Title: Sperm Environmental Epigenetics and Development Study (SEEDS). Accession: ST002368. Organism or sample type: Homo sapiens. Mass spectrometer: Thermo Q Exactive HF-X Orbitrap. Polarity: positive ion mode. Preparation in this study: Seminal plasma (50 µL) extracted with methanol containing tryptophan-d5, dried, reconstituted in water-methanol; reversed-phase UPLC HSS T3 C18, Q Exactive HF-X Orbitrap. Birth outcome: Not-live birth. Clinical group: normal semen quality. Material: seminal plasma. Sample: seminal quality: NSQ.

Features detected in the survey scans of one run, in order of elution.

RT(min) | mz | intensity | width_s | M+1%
1.24 | 280.0902 | 7.5e6 | 6 | 13
1.24 | 428.9778 | 5.8e6 | 9 | -
1.24 | 429.8568 | 4.9e6 | 5 | 84
1.24 | 404.0346 | 3.9e6 | 6 | -
1.24 | 139.0063 | 3.1e6 | 8 | -
1.24 | 299.1166 | 2.1e6 | 6 | 23
1.24 | 436.9855 | 2.0e6 | 9 | -
1.24 | 155.0815 | 1.5e6 | 6 | -
1.24 | 433.9782 | 1.2e6 | 8 | -
1.24 | 472.1174 | 8.9e5 | 5 | -
1.26 | 394.6446 | 2.4e7 | 6 | 29
1.26 | 172.0968 | 4.7e6 | 5 | -
1.26 | 302.0981 | 2.8e6 | 9 | -
1.26 | 245.0768 | 2.5e6 | 7 | -
1.26 | 169.0109 | 1.2e6 | 9 | -
1.26 | 291.0822 | 1.1e6 | 3 | -
1.26 | 313.0639 | 1.0e6 | 3 | -
1.26 | 190.1073 | 8.4e5 | 6 | -
1.28 | 357.8196 | 1.9e7 | 5 | 42
1.28 | 420.1876 | 1.4e7 | 4 | 19
1.28 | 138.0429 | 1.4e7 | 4 | -
1.28 | 536.2266 | 6.7e6 | 4 | -
1.28 | 292.9588 | 4.9e6 | 11 | -
1.28 | 319.1399 | 4.6e6 | 5 | -
1.28 | 276.9865 | 3.4e6 | 11 | -
1.28 | 139.0502 | 2.2e6 | 4 | -
1.28 | 110.0714 | 1.5e6 | 12 | -
1.28 | 246.1335 | 1.2e6 | 6 | -
1.28 | 134.0050 | 1.0e6 | 5 | -
1.28 | 248.9917 | 9.3e5 | 9 | -
1.28 | 324.0801 | 7.8e5 | 5 | -
1.30 | 396.1513 | 1.1e7 | 5 | 17
1.30 | 291.9510 | 2.9e6 | 6 | -
1.30 | 401.1779 | 1.9e6 | 5 | -
1.32 | 338.9055 | 7.0e6 | 4 | -
1.32 | 339.1563 | 4.6e6 | 4 | -
1.32 | 113.0234 | 2.7e6 | 7 | -
1.32 | 138.0550 | 2.2e6 | 11 | -
1.32 | 154.0864 | 2.0e6 | 8 | -
1.32 | 148.9759 | 1.7e6 | 6 | -
1.32 | 190.9637 | 1.5e6 | 5 | -
1.32 | 401.1541 | 1.3e6 | 4 | -
1.32 | 130.9646 | 8.3e5 | 14 | -
1.32 | 161.0122 | 8.2e5 | 5 | -
1.32 | 152.9693 | 7.7e5 | 5 | -
1.34 | 451.5386 | 8.8e6 | 5 | 66
1.34 | 443.0529 | 2.3e6 | 8 | -
1.34 | 459.0254 | 2.0e6 | 7 | -
1.34 | 99.0440 | 1.4e6 | 6 | -
1.36 | 178.0575 | 2.4e7 | 6 | 14
1.36 | 501.2417 | 2.4e7 | 5 | -
1.36 | 223.0636 | 2.3e7 | 84 | -
1.36 | 505.2443 | 2.1e7 | 5 | 46
1.36 | 336.0967 | 2.0e7 | 5 | -
1.36 | 149.0266 | 1.8e7 | 6 | 5
1.36 | 160.0506 | 1.7e7 | 6 | 8
1.36 | 525.2182 | 1.4e7 | 5 | -
1.36 | 131.0160 | 1.2e7 | 6 | -
1.36 | 136.0105 | 9.2e6 | 6 | -
1.36 | 161.0441 | 8.4e6 | 7 | -
1.36 | 351.0739 | 7.3e6 | 6 | -
1.36 | 297.0823 | 7.1e6 | 133 | 7
1.36 | 123.0109 | 7.0e6 | 6 | -
1.36 | 322.5017 | 6.7e6 | 5 | -
1.36 | 117.0003 | 6.7e6 | 6 | -
1.36 | 147.0473 | 6.4e6 | 6 | -
1.36 | 442.0408 | 6.2e6 | 5 | -
1.36 | 237.0245 | 5.6e6 | 5 | -
1.36 | 429.1218 | 5.2e6 | 5 | -
1.36 | 350.4807 | 5.1e6 | 5 | 62
1.36 | 353.1081 | 5.0e6 | 5 | -
1.36 | 433.0460 | 4.7e6 | 5 | -
1.36 | 95.0159 | 4.3e6 | 6 | -
1.36 | 133.0316 | 3.9e6 | 6 | -
1.36 | 224.0632 | 3.7e6 | 60 | -
1.36 | 219.0139 | 3.7e6 | 5 | -
1.36 | 212.9881 | 3.7e6 | 5 | -
1.36 | 479.0704 | 3.7e6 | 5 | -
1.36 | 232.5520 | 3.6e6 | 5 | 46
1.36 | 83.7728 | 3.5e6 | 5 | -
1.36 | 299.0616 | 3.2e6 | 66 | -
1.36 | 225.0429 | 2.9e6 | 17 | -
1.36 | 125.0266 | 2.9e6 | 6 | -
1.36 | 444.1239 | 2.8e6 | 5 | -
1.36 | 78.9846 | 2.7e6 | 5 | -
1.36 | 126.0167 | 2.6e6 | 8 | -
1.36 | 307.0995 | 2.6e6 | 5 | -
1.36 | 460.0515 | 2.5e6 | 5 | -
1.36 | 288.0896 | 2.5e6 | 5 | -
1.36 | 237.0900 | 2.3e6 | 5 | -
1.36 | 313.0034 | 2.3e6 | 8 | -
1.36 | 81.0699 | 2.1e6 | 61 | -
1.36 | 159.0512 | 2.0e6 | 5 | -
1.36 | 275.0345 | 2.0e6 | 6 | -
1.36 | 81.0003 | 1.9e6 | 5 | -
1.36 | 105.0004 | 1.9e6 | 5 | -
1.36 | 115.0211 | 1.7e6 | 5 | -
1.36 | 119.0162 | 1.5e6 | 6 | -
1.36 | 289.0216 | 1.1e6 | 8 | -
1.36 | 97.9948 | 1.1e6 | 5 | -
1.36 | 115.0058 | 1.1e6 | 6 | -
1.36 | 219.0869 | 1.0e6 | 6 | -
1.36 | 414.0275 | 9.2e5 | 7 | -
1.36 | 655.1248 | 9.2e5 | 5 | -
1.36 | 458.0174 | 9.0e5 | 7 | -
1.38 | 174.9726 | 1.5e7 | 5 | -
1.38 | 223.0471 | 1.4e7 | 5 | -
1.38 | 188.9882 | 1.2e7 | 5 | -
1.38 | 346.1243 | 1.1e7 | 5 | -
1.38 | 461.0593 | 9.3e6 | 5 | 13
1.38 | 191.0734 | 9.0e6 | 6 | 9
1.38 | 251.0346 | 7.8e6 | 6 | -
1.38 | 447.1324 | 5.6e6 | 5 | -
1.38 | 262.0603 | 5.5e6 | 5 | -
1.38 | 232.5542 | 4.8e6 | 5 | 34
1.38 | 478.0620 | 4.5e6 | 5 | -
1.38 | 214.0417 | 3.2e6 | 5 | -
1.38 | 249.0763 | 3.0e6 | 6 | -
1.38 | 233.0508 | 3.0e6 | 5 | -
1.38 | 230.1056 | 2.9e6 | 5 | -
1.38 | 339.0858 | 2.6e6 | 5 | -
1.38 | 192.1019 | 2.4e6 | 5 | -
1.38 | 199.0090 | 2.2e6 | 7 | -
1.38 | 231.0332 | 2.2e6 | 5 | -
1.38 | 240.0383 | 2.2e6 | 5 | -
1.38 | 203.0034 | 1.9e6 | 7 | -
1.38 | 413.0873 | 1.9e6 | 5 | -
1.38 | 424.0302 | 1.8e6 | 5 | -
1.38 | 427.0763 | 1.6e6 | 5 | -
1.38 | 124.9902 | 1.5e6 | 6 | -
1.38 | 159.0434 | 1.5e6 | 5 | -
1.38 | 257.0239 | 1.4e6 | 6 | -
1.38 | 210.0761 | 1.2e6 | 7 | -
1.38 | 153.0214 | 1.2e6 | 5 | -
1.38 | 639.2472 | 1.2e6 | 5 | -
1.38 | 395.0769 | 1.2e6 | 5 | -
1.38 | 212.0946 | 1.2e6 | 8 | -
1.38 | 217.0502 | 1.1e6 | 8 | -
1.38 | 113.0077 | 1.0e6 | 5 | -
1.38 | 224.0455 | 1.0e6 | 5 | -
1.38 | 150.0262 | 9.4e5 | 5 | -
1.38 | 445.0871 | 8.9e5 | 5 | -
1.38 | 308.0010 | 8.6e5 | 6 | -
1.38 | 137.0265 | 8.4e5 | 8 | -
1.38 | 186.1490 | 7.5e5 | 6 | -
1.40 | 266.9980 | 1.1e7 | 8 | 5
1.40 | 297.0312 | 5.9e6 | 8 | -
1.40 | 251.0257 | 3.3e6 | 8 | -
1.40 | 296.5735 | 2.3e6 | 5 | -
1.40 | 414.1816 | 2.2e6 | 5 | -
1.40 | 311.9956 | 1.8e6 | 8 | -
1.40 | 140.0683 | 1.8e6 | 7 | -
1.40 | 265.9902 | 1.2e6 | 8 | -
1.40 | 115.0503 | 7.5e5 | 17 | -
1.42 | 131.0533 | 1.8e7 | 8 | 11
1.42 | 190.5379 | 7.4e6 | 8 | -
1.42 | 259.0923 | 6.6e6 | 8 | -
1.42 | 615.2848 | 6.0e6 | 6 | -
1.42 | 229.9747 | 5.3e6 | 5 | -
1.42 | 96.0444 | 3.4e6 | 7 | -
1.42 | 160.1333 | 2.2e6 | 5 | -
1.42 | 299.6324 | 1.8e6 | 5 | -
1.42 | 396.0408 | 1.6e6 | 6 | -
1.42 | 232.0128 | 1.5e6 | 8 | -
1.42 | 214.0024 | 1.4e6 | 11 | -
1.42 | 395.0329 | 1.1e6 | 6 | -
1.42 | 77.0349 | 1.1e6 | 5 | -
1.42 | 171.0324 | 9.6e5 | 9 | -
1.42 | 190.0823 | 7.7e5 | 7 | -
1.44 | 118.0863 | 2.0e7 | 22 | -
1.44 | 215.0162 | 1.6e7 | 5 | -
1.44 | 118.1227 | 1.3e7 | 21 | -
1.44 | 229.1547 | 7.1e6 | 43 | 13
1.44 | 227.1026 | 2.6e6 | 18 | -
1.44 | 425.0413 | 2.2e6 | 5 | -
1.44 | 245.1131 | 2.1e6 | 19 | -
1.44 | 222.0303 | 1.4e6 | 7 | -
1.44 | 99.0441 | 1.3e6 | 12 | -
1.46 | 111.0078 | 1.8e7 | 4 | -
1.46 | 175.0239 | 7.6e6 | 5 | -
1.46 | 218.1217 | 4.5e6 | 16 | -
1.46 | 162.0762 | 2.8e6 | 6 | -
1.46 | 132.0656 | 2.1e6 | 6 | -
1.46 | 154.0476 | 2.0e6 | 4 | -
1.46 | 158.0167 | 1.9e6 | 5 | -
1.46 | 213.0244 | 1.9e6 | 5 | -
1.46 | 203.0526 | 1.7e6 | 9 | -
1.46 | 276.9867 | 8.1e5 | 6 | -
1.48 | 128.0454 | 5.8e6 | 5 | -
1.48 | 90.9478 | 3.5e6 | 11 | -
1.48 | 164.9846 | 2.7e6 | 12 | -
1.48 | 173.0289 | 1.6e6 | 7 | -
1.48 | 177.9562 | 1.5e6 | 14 | -
1.48 | 174.9915 | 1.5e6 | 6 | -
1.48 | 191.9721 | 1.4e6 | 7 | -
1.48 | 215.1391 | 1.3e6 | 9 | -
1.48 | 187.0081 | 1.2e6 | 14 | -
1.48 | 108.9584 | 1.2e6 | 8 | -
1.48 | 123.9455 | 1.0e6 | 6 | -
1.48 | 122.9740 | 9.8e5 | 7 | -
1.48 | 152.9694 | 8.4e5 | 7 | -
1.50 | 147.0765 | 1.6e7 | 5 | -
1.50 | 102.9703 | 1.4e7 | 10 | -
1.50 | 120.9809 | 9.7e6 | 10 | -
1.50 | 132.9584 | 9.1e6 | 8 | -
1.50 | 136.9533 | 8.9e6 | 8 | -
1.50 | 163.9767 | 7.0e6 | 10 | -
1.50 | 119.0483 | 4.3e6 | 8 | -
1.50 | 159.0132 | 3.8e6 | 8 | -
1.50 | 294.1164 | 2.5e6 | 4 | -
1.50 | 148.9758 | 2.1e6 | 11 | -
1.50 | 224.0670 | 1.8e6 | 56 | -
1.50 | 130.9649 | 1.2e6 | 15 | -
1.50 | 149.0026 | 9.1e5 | 14 | -
1.52 | 190.0711 | 9.6e6 | 6 | -
1.52 | 414.4361 | 4.4e6 | 7 | -
1.52 | 445.1969 | 1.8e6 | 5 | -
1.52 | 83.0218 | 7.7e5 | 7 | -
1.54 | 262.1283 | 3.1e6 | 4 | -
1.56 | 77.0387 | 8.9e6 | 6 | -
1.56 | 180.1020 | 6.5e6 | 4 | -
1.56 | 94.0413 | 6.3e6 | 6 | -
1.56 | 117.0573 | 5.7e6 | 7 | -
1.56 | 93.0700 | 3.2e6 | 9 | -
1.56 | 149.0484 | 1.5e6 | 6 | -
1.56 | 598.1476 | 1.4e6 | 5 | -
1.56 | 102.0464 | 1.3e6 | 5 | -
1.56 | 383.0297 | 8.9e5 | 6 | -
1.58 | 200.1280 | 1.4e7 | 5 | -
1.58 | 729.3279 | 1.1e7 | 6 | 30
1.58 | 371.1447 | 7.4e6 | 5 | -
1.58 | 361.1392 | 6.6e6 | 5 | -
1.58 | 181.0736 | 5.1e6 | 9 | -
1.58 | 135.0679 | 4.7e6 | 5 | -
1.58 | 108.0808 | 3.7e6 | 8 | -
1.58 | 164.0706 | 2.5e6 | 8 | -
1.58 | 582.1758 | 1.5e6 | 5 | -
1.58 | 281.0509 | 1.3e6 | 75 | -
1.58 | 94.0652 | 1.3e6 | 8 | -
1.58 | 89.0386 | 1.2e6 | 6 | -
1.58 | 95.0510 | 1.1e6 | 5 | -
1.58 | 178.9638 | 1.0e6 | 18 | -
1.58 | 190.1073 | 9.2e5 | 16 | -
1.58 | 135.0443 | 7.8e5 | 7 | -
1.59 | 182.0912 | 1.3e7 | 5 | 7
1.59 | 136.0791 | 1.1e7 | 5 | -
1.59 | 182.0935 | 8.7e6 | 6 | 11
1.59 | 123.0418 | 5.3e6 | 7 | -
1.59 | 417.0742 | 3.8e6 | 6 | -
1.59 | 282.0058 | 3.3e6 | 7 | -
1.59 | 136.0654 | 3.1e6 | 6 | -
1.59 | 401.1019 | 2.8e6 | 6 | -
1.59 | 165.0408 | 2.5e6 | 6 | -
1.59 | 597.1404 | 1.8e6 | 6 | -
1.59 | 111.0441 | 1.5e6 | 8 | -
1.59 | 101.0234 | 8.1e5 | 10 | -
1.62 | 182.0972 | 1.2e7 | 4 | -
1.62 | 182.0370 | 7.3e6 | 7 | -
1.62 | 344.1339 | 4.2e6 | 9 | -
1.62 | 266.0334 | 3.9e6 | 7 | -
1.62 | 384.1408 | 3.6e6 | 9 | -
1.62 | 166.0862 | 3.1e6 | 5 | -
1.62 | 392.1269 | 2.6e6 | 10 | -
1.62 | 149.0235 | 1.5e6 | 189 | -
1.62 | 298.0817 | 1.3e6 | 47 | -
1.64 | 239.1002 | 7.4e6 | 8 | -
1.64 | 172.9926 | 2.4e6 | 10 | -
1.64 | 164.9847 | 2.3e6 | 9 | -
1.64 | 148.9759 | 2.3e6 | 6 | -
1.64 | 129.1388 | 1.7e6 | 44 | -
1.64 | 139.1118 | 1.4e6 | 67 | -
1.64 | 391.6230 | 1.2e6 | 6 | -
1.66 | 150.9690 | 1.0e7 | 8 | -
1.66 | 132.9584 | 9.4e6 | 8 | -
1.66 | 120.9809 | 9.3e6 | 8 | -
1.66 | 136.9533 | 9.0e6 | 8 | -
1.66 | 84.9598 | 8.1e6 | 8 | -
1.66 | 163.9768 | 7.9e6 | 8 | -
1.66 | 118.9428 | 6.6e6 | 9 | -
1.66 | 149.9612 | 6.6e6 | 8 | -
1.66 | 98.9843 | 4.0e6 | 5 | -
1.66 | 116.9860 | 3.9e6 | 9 | -
1.66 | 90.9478 | 3.7e6 | 8 | -
1.66 | 134.9966 | 3.5e6 | 19 | -
1.66 | 159.0132 | 3.4e6 | 8 | -
1.66 | 144.9976 | 2.5e6 | 8 | -
1.66 | 129.0184 | 2.4e6 | 6 | -
1.66 | 104.9635 | 2.3e6 | 8 | -
1.66 | 167.9717 | 2.1e6 | 8 | -
1.66 | 164.9482 | 1.7e6 | 18 | -
1.66 | 173.0290 | 1.6e6 | 6 | -
1.66 | 181.9876 | 1.4e6 | 8 | -
1.66 | 102.1152 | 1.4e6 | 6 | -
1.66 | 191.9721 | 1.3e6 | 6 | -
1.66 | 111.0233 | 1.2e6 | 19 | -
1.66 | 108.9584 | 1.2e6 | 5 | -
1.66 | 190.9639 | 1.2e6 | 5 | -
1.66 | 187.0082 | 1.2e6 | 5 | -
1.66 | 123.9455 | 1.0e6 | 5 | -
1.66 | 135.9455 | 1.0e6 | 6 | -
1.66 | 176.9845 | 9.9e5 | 5 | -
1.66 | 149.0027 | 9.5e5 | 6 | -
1.66 | 122.9740 | 9.2e5 | 5 | -
1.66 | 152.9694 | 8.9e5 | 5 | -
1.66 | 97.0077 | 7.8e5 | 5 | -
1.66 | 125.9611 | 7.5e5 | 5 | -
1.68 | 215.0162 | 6.2e6 | 15 | -
1.68 | 191.0551 | 1.8e6 | 5 | -
1.68 | 213.0370 | 1.6e6 | 6 | -
1.68 | 284.0740 | 1.5e6 | 7 | -
1.68 | 203.0527 | 1.4e6 | 5 | -
1.68 | 458.1756 | 1.4e6 | 9 | -
1.68 | 326.1233 | 1.3e6 | 6 | -
1.68 | 99.0440 | 1.1e6 | 13 | -
1.68 | 112.1122 | 8.4e5 | 49 | -
1.68 | 124.0395 | 8.2e5 | 11 | -
1.70 | 230.1863 | 1.9e7 | 5 | -
1.70 | 264.0502 | 1.7e7 | 4 | -
1.70 | 203.2231 | 8.3e6 | 37 | 11
1.70 | 344.0586 | 7.0e6 | 10 | 10
1.70 | 360.2002 | 6.2e6 | 5 | -
1.70 | 345.0016 | 5.9e6 | 4 | -
1.70 | 329.0291 | 5.7e6 | 4 | -
1.70 | 373.1353 | 4.6e6 | 9 | -
1.70 | 376.1582 | 3.3e6 | 8 | -
1.70 | 343.9935 | 3.3e6 | 5 | -
1.70 | 264.5520 | 2.5e6 | 4 | -
1.70 | 345.0790 | 2.3e6 | 11 | -
1.70 | 192.1020 | 1.9e6 | 6 | -
1.70 | 356.6540 | 1.6e6 | 9 | -
1.70 | 418.2003 | 1.3e6 | 4 | -
1.70 | 496.2154 | 9.2e5 | 6 | -
1.70 | 100.0757 | 9.0e5 | 10 | -
1.70 | 387.1492 | 7.6e5 | 6 | -
1.72 | 295.8068 | 2.1e7 | 5 | 37
1.72 | 96.0080 | 1.7e7 | 4 | -
1.72 | 386.0849 | 1.6e7 | 5 | 29
1.72 | 489.1464 | 1.5e7 | 5 | -
1.72 | 511.1286 | 9.9e6 | 6 | -
1.72 | 114.0317 | 9.8e6 | 5 | -
1.72 | 508.6218 | 7.1e6 | 4 | -
1.72 | 133.0496 | 6.6e6 | 5 | -
1.72 | 542.0582 | 6.6e6 | 5 | -
1.72 | 97.0285 | 5.7e6 | 5 | -
1.72 | 289.8032 | 5.4e6 | 7 | 43
1.72 | 543.0662 | 5.2e6 | 5 | -
1.72 | 95.0241 | 4.0e6 | 5 | -
1.72 | 395.1173 | 2.3e6 | 6 | -
1.72 | 262.1284 | 2.1e6 | 6 | -
1.72 | 268.0560 | 2.0e6 | 6 | -
1.72 | 283.0327 | 1.6e6 | 6 | -
1.74 | 376.1713 | 1.3e7 | 3 | -
1.74 | 441.2092 | 1.1e7 | 3 | -
1.74 | 233.1131 | 6.5e6 | 5 | -
1.74 | 273.6476 | 1.7e6 | 7 | -
1.74 | 97.0649 | 1.4e6 | 10 | -
1.76 | 263.1964 | 1.2e7 | 6 | 17
1.76 | 87.0935 | 7.7e6 | 6 | -
1.76 | 115.0754 | 5.0e6 | 6 | -
1.76 | 132.4840 | 4.6e6 | 6 | -
1.76 | 131.7214 | 4.2e6 | 6 | -
1.76 | 133.1020 | 3.9e6 | 6 | -
1.76 | 213.1234 | 2.9e6 | 18 | 13
1.76 | 114.0914 | 2.3e6 | 7 | -
1.76 | 255.0950 | 2.2e6 | 5 | -
1.76 | 70.0733 | 1.8e6 | 6 | -
1.76 | 261.0879 | 1.5e6 | 10 | -
1.76 | 75.0315 | 1.3e6 | 5 | -
1.76 | 86.2975 | 1.3e6 | 12 | -
1.76 | 374.2397 | 1.2e6 | 6 | -
1.76 | 85.8961 | 1.2e6 | 11 | -
1.78 | 470.1859 | 2.1e7 | 5 | 18
1.78 | 132.0931 | 1.6e7 | 6 | -
1.78 | 241.1546 | 8.3e6 | 24 | 10
1.78 | 365.6138 | 1.7e6 | 5 | -
1.78 | 661.3151 | 1.4e6 | 4 | -
1.78 | 202.1186 | 1.1e6 | 8 | -
1.78 | 129.0547 | 7.6e5 | 53 | -
1.80 | 322.0767 | 6.3e6 | 5 | -
1.80 | 344.1735 | 4.4e6 | 6 | -
1.80 | 236.0604 | 4.0e6 | 5 | -
1.80 | 453.1715 | 2.8e6 | 8 | -
1.82 | 243.5790 | 6.8e6 | 6 | -
1.82 | 135.0110 | 4.1e6 | 9 | -
1.82 | 251.5651 | 2.9e6 | 6 | -
1.82 | 344.1338 | 2.8e6 | 9 | -
1.82 | 234.1084 | 2.5e6 | 8 | -
1.82 | 194.0846 | 2.0e6 | 6 | -
1.82 | 326.1233 | 1.5e6 | 8 | -
1.82 | 454.1914 | 7.9e5 | 8 | -
1.85 | 331.1610 | 1.4e7 | 7 | 26
1.85 | 102.9703 | 1.1e7 | 7 | -
1.85 | 139.0027 | 1.0e7 | 6 | -
1.85 | 154.0475 | 1.0e7 | 4 | -
1.85 | 118.1227 | 9.0e6 | 7 | -
1.85 | 127.0371 | 6.7e6 | 6 | -
1.85 | 157.0132 | 5.4e6 | 8 | -
1.85 | 132.0661 | 4.4e6 | 6 | -
1.85 | 98.9842 | 4.2e6 | 7 | -
1.85 | 197.0057 | 3.4e6 | 7 | -
